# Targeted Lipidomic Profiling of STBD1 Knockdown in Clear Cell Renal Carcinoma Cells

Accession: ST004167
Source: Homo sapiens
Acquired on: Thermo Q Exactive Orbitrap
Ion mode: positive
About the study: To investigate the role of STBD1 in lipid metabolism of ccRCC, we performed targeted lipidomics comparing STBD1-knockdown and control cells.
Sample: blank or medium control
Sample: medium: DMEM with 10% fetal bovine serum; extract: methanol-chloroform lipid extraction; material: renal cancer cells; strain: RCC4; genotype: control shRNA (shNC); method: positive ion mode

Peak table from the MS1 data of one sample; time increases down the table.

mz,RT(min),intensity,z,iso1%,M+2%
930.553,10.72,6.7e4,-,-,-
752.608,10.72,4.3e4,-,-,-
318.300,10.72,3.1e4,-,-,-
281.211,10.72,2.5e4,-,-,-
734.606,10.75,2.4e5,1,47,15
822.601,10.75,1.8e5,-,-,-
804.590,10.75,1.7e5,1,44,-
822.663,10.75,1.1e5,1,56,-
844.642,10.75,7.6e4,-,-,-
233.190,10.75,3.9e4,-,-,-
579.619,10.77,1.1e5,1,46,-
829.799,10.77,4.1e4,-,-,-
687.443,10.77,1.9e4,-,-,-
541.451,10.77,1.8e4,-,-,-
615.497,10.80,1.2e5,1,43,-
631.470,10.80,3.7e4,-,-,-
720.554,10.83,2.9e5,1,47,9
742.536,10.83,8.1e4,1,42,-
721.508,10.83,3.1e4,-,-,-
622.661,10.85,8.5e4,1,35,-
782.649,10.85,6.4e4,-,-,-
767.940,10.85,5.3e4,2,103,-
764.641,10.85,4.5e4,-,-,-
853.590,10.85,2.1e4,-,-,-
760.622,10.88,3.7e5,1,48,-
804.632,10.88,3.4e5,1,48,13
641.512,10.88,1.7e5,1,48,-
756.635,10.88,1.7e5,1,54,-
776.559,10.88,1.0e5,-,-,-
738.624,10.88,8.1e4,-,-,-
819.289,10.88,5.7e4,-,-,-
1512.889,10.88,5.3e4,-,-,-
1485.951,10.88,5.2e4,-,-,-
428.385,10.88,4.4e4,-,-,-
636.556,10.88,3.4e4,-,-,-
799.544,10.88,2.3e4,-,-,-
737.548,10.88,2.3e4,-,-,-
636.677,10.88,2.1e4,-,-,-
380.337,10.88,1.7e4,-,-,-
798.637,10.90,2.9e5,1,55,14
